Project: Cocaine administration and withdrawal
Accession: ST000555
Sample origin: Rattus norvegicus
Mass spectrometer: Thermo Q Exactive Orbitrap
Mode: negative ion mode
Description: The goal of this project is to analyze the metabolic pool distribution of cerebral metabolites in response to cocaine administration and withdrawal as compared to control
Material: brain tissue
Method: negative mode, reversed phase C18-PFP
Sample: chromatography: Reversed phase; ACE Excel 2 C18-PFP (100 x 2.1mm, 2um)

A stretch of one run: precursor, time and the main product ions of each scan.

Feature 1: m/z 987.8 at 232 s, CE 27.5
strong (>30%): 764.1 876.2 793.1 792.2 877.0
medium (5-30%): 728.7 756.7 757.4 764.9 850.8 887.7 783.5 969.8 841.3 888.6 849.8 794.1 966.1 910.1 956.9 784.3
weak (<5%): 978.8 729.4 970.7 964.6 965.4 750.4 854.9 895.9 737.0 894.4 719.5 923.3 957.5 859.1

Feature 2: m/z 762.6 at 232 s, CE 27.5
strong (>30%): 747.2 739.6 744.1
medium (5-30%): 751.5 742.6 750.2 736.3 731.8
weak (<5%): 737.1 746.2 743.5 750.9 734.8

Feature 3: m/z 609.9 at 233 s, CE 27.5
strong (>30%): 597.5 594.1 596.7 600.2 591.5
medium (5-30%): 595.0 588.0 590.5 599.6 585.4 596.0 581.8 423.4 316.7
weak (<5%): 598.8 560.5 573.7 588.9 550.7 592.5 551.7 556.1 424.2 580.4

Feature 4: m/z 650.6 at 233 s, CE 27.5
strong (>30%): 637.5 634.9
medium (5-30%): 638.6 634.3 640.6 632.1 631.2 628.4 636.9
weak (<5%): 633.3 607.0 618.5 316.7 614.3 625.5 639.7 629.0 622.5 623.5

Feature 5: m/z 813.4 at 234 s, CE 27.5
strong (>30%): 801.3 796.9 798.2 793.6 750.4
medium (5-30%): 753.6 798.9 758.0 745.9 794.4 788.8 799.9 749.4 795.4 792.5 802.3 738.5 741.8 754.4 775.9 785.4 730.9
weak (<5%): 791.6 789.6 728.9 746.7 743.3 777.0 767.9 683.5 786.3 751.3 725.7 784.4

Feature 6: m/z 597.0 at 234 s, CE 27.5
strong (>30%): 585.9 585.0
medium (5-30%): 578.5 581.4 423.4 573.8 580.4 563.7 577.3
weak (<5%): 556.2 559.3 545.0 552.8

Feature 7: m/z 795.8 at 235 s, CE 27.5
strong (>30%): 780.1 765.5 786.1 755.5 775.5 781.3 771.3 776.3
medium (5-30%): 759.2 727.0 771.9 741.6 774.1 783.9 782.1 751.6 769.3 716.8 756.4 761.3 717.5 759.8 737.1 770.3 745.8 749.6 757.1 736.0 779.4 727.6 778.1 740.8 753.4
weak (<5%): 763.6 715.2 742.4

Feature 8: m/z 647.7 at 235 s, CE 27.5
strong (>30%): 635.7
medium (5-30%): 614.5 631.0 631.8 628.2 610.0 618.8 635.0 592.3 606.9 587.8 602.4 599.5 628.9
weak (<5%): 636.7 637.9 400.8 633.1 477.1 478.5 607.9 629.7 612.1 596.4 220.0 626.6

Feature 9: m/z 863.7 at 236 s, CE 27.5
strong (>30%): 847.8 853.8 842.1 837.9
medium (5-30%): 843.7 848.5 809.4 841.4 799.1 764.1 851.8 799.9 819.4 844.6 803.3 838.7 845.8 813.5
weak (<5%): 774.0 804.4 789.7 853.1 725.8 780.2 767.8 768.8 757.2 784.0 762.0 837.0

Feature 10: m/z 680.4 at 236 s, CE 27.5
strong (>30%): 669.2
medium (5-30%): 670.2 661.8

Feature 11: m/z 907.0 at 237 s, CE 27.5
strong (>30%): 891.3 892.5 897.0 882.5
medium (5-30%): 887.3 895.2 885.2 897.7 886.4 789.2 876.5 883.5 889.0 888.1
weak (<5%): 871.0 874.8 877.3 881.4 880.7 870.2 889.9 797.9 349.2 879.7 804.9 766.3 805.8 890.6 760.4 852.9 893.4 820.4

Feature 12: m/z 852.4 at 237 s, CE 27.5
strong (>30%): 836.7 837.6 842.7 841.9 828.5 832.7 833.6 838.7
medium (5-30%): 840.0 820.9 807.5 819.2 809.3 726.8 827.0 734.3 794.2 817.7 835.8 502.6 815.7 751.3 840.7 831.1 844.3 694.1 822.9 727.9 748.3 843.5 581.6 795.1 835.0 586.4 512.4 797.8

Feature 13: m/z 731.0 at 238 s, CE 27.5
strong (>30%): 675.7 668.1 671.5
medium (5-30%): 668.8 666.8 661.0 712.2 655.0 715.1 701.1 718.4 592.5 659.3 602.7 720.1 556.0
weak (<5%): 660.4 699.2 632.9 719.1 669.6 495.4 421.9 690.1 621.6 518.6 645.4 715.8 568.7 611.2 707.8 687.3 438.6 507.5 323.5 686.2

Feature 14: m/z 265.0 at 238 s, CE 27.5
strong (>30%): 108.9
medium (5-30%): 220.8 110.1 178.1 246.1 179.0 93.1 171.0 265.0
weak (<5%): 247.1 192.8

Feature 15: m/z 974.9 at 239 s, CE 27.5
strong (>30%): 958.8 959.6 964.6 954.9
medium (5-30%): 955.6 952.7 962.8 965.3 949.0 953.4 349.3 899.0 875.2 957.0
weak (<5%): 913.5 950.0 956.3 946.7 809.2 929.3 891.5 884.2 928.1 836.1 865.5 940.4 942.8 885.2 881.2 943.7 857.9 944.4 918.9 901.3 863.6

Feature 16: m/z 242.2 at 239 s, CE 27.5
strong (>30%): 225.2 181.1
medium (5-30%): 226.2 224.4 182.2
weak (<5%): 197.6

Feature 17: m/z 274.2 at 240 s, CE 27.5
strong (>30%): 230.1
medium (5-30%): 231.2 200.0

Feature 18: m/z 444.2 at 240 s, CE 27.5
strong (>30%): 400.3 426.2 315.2 314.2 427.3
medium (5-30%): 225.0 382.2 401.4 146.0 127.9 181.1 425.2 316.2 356.4
weak (<5%): 399.2 304.2 357.5 271.3 415.0 194.2 428.1 383.2 338.2 187.2 408.2 297.2 367.1 337.0 296.3 398.5 254.2 384.9 309.1

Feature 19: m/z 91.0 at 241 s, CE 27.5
strong (>30%): 90.9
medium (5-30%): 71.0 58.9
weak (<5%): 88.9

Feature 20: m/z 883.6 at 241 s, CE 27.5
strong (>30%): 752.5 753.4
weak (<5%): 708.4 536.3 673.5 632.4

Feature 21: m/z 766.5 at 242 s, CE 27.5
strong (>30%): 756.3 741.7 725.9 735.8 752.1 751.4 745.5 746.3 750.3
medium (5-30%): 744.6 742.5 729.6 687.3 740.3 707.2 736.6 697.3 735.2 739.4 731.8 698.2 711.9
weak (<5%): 747.2 691.3 754.7 721.8 726.8 730.5 732.6 722.4 728.4

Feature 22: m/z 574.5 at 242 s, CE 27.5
strong (>30%): 563.6

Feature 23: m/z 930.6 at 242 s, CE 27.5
strong (>30%): 886.0 912.5 889.7 886.6 918.5
medium (5-30%): 487.2 913.4 914.2 890.7 914.9 880.3 843.3 876.3 887.3 909.3 838.1 833.5 904.2 875.4 891.8 496.3 881.0 908.5 897.9 780.1 779.2
weak (<5%): 877.1 834.7 919.5 903.1 488.0 902.2 718.5 874.0 481.4 775.5

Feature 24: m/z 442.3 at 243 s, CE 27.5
strong (>30%): 424.1 313.2 146.0 128.0
medium (5-30%): 425.3 269.2 398.3 203.2 419.4 314.3 397.6 352.1 399.2 194.0 355.3 375.9
weak (<5%): 354.2 208.0 162.2 260.1 401.0 147.2 270.1 261.2 255.4

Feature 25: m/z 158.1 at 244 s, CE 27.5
strong (>30%): 158.3
weak (<5%): 113.0 139.1 114.1 140.1 91.0 129.1 117.1 118.9

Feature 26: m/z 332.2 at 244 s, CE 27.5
strong (>30%): 245.0
medium (5-30%): 211.0 246.1
weak (<5%): 167.1 119.9

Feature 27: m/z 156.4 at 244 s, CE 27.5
strong (>30%): 156.3
weak (<5%): 111.1 137.0 113.0 125.8 85.1 124.9 100.9 139.0 136.0 109.1 126.9 122.1 81.0

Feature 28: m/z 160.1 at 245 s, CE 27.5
strong (>30%): 159.2
medium (5-30%): 160.1

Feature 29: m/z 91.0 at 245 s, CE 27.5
strong (>30%): 90.9
medium (5-30%): 70.9 58.9
weak (<5%): 88.8

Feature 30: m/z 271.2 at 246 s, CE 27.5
strong (>30%): 253.1 209.2
medium (5-30%): 254.2 210.2

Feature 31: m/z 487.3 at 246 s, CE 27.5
strong (>30%): 469.4
medium (5-30%): 477.1 470.3 425.2 291.4 442.6 324.5
weak (<5%): 394.0 426.5 475.0 416.0 460.0 168.0 443.4

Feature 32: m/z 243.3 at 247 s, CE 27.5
strong (>30%): 78.9
weak (<5%): 225.1

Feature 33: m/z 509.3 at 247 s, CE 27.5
strong (>30%): 491.3 389.3
medium (5-30%): 492.2 473.3 390.4
weak (<5%): 474.4 447.2

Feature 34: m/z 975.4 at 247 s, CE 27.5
strong (>30%): 487.2 567.3

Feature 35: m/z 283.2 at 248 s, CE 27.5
strong (>30%): 221.2 265.1
medium (5-30%): 222.2 266.2

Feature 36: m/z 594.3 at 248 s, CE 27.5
strong (>30%): 576.2 496.3 514.3
medium (5-30%): 577.3 497.2 515.4
weak (<5%): 528.3 478.3

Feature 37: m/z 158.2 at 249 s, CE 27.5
strong (>30%): 158.1
weak (<5%): 113.1 112.0 139.1 141.0 127.0

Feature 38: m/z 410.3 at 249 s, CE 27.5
strong (>30%): 392.3 281.2
medium (5-30%): 393.2 127.9 282.3 366.2 367.2
weak (<5%): 305.3

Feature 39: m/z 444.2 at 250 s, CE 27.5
strong (>30%): 426.2 400.3 315.2 146.0 128.0
medium (5-30%): 314.4 427.2 271.3 401.4 316.3 354.2 382.3 272.4
weak (<5%): 425.2 414.4 194.1 299.2 398.9 297.0 338.4 253.3 263.3 357.2 355.2 129.0

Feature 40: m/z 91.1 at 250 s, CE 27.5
strong (>30%): 90.9
medium (5-30%): 70.9
weak (<5%): 89.0 58.9
